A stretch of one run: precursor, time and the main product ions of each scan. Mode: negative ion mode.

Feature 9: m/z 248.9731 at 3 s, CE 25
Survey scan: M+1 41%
strong (>30%): 248.973
weak (<5%): 248.919 249.026 248.931

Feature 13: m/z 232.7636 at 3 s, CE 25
strong (>30%): 134.864 132.867 232.764
weak (<5%): 142.875

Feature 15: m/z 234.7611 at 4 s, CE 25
strong (>30%): 134.864 136.862 234.761
medium (5-30%): 132.867

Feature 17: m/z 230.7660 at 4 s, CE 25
strong (>30%): 132.867
medium (5-30%): 230.766

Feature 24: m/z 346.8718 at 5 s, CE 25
strong (>30%): 248.973
medium (5-30%): 346.872

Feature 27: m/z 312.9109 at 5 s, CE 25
strong (>30%): 248.973 114.935
medium (5-30%): 312.911
weak (<5%): 75.007 248.999 269.214

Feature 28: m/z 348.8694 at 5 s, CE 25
strong (>30%): 248.973
medium (5-30%): 348.869
weak (<5%): 146.938

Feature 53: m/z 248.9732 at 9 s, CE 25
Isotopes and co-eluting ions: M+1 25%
strong (>30%): 248.973
weak (<5%): 248.919 249.026 249.016 248.931

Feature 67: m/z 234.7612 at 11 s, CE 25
strong (>30%): 134.864 234.761 136.862
medium (5-30%): 132.867

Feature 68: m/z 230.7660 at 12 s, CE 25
strong (>30%): 132.867
medium (5-30%): 230.766

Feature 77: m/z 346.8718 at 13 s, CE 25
strong (>30%): 248.973
medium (5-30%): 346.872

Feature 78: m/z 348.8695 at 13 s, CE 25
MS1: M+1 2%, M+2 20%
strong (>30%): 248.973
medium (5-30%): 348.870

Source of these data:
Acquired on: Thermo Q Exactive Orbitrap
Sample: method: negative ion mode; run type: pooled QC; sample source: Renal cancer cells (RCC4) Factor Value[Ion; chromatography: Reversed phase; ACQUITY UPLC CSH C18 (150 x 2.1mm,1.7um)
Project: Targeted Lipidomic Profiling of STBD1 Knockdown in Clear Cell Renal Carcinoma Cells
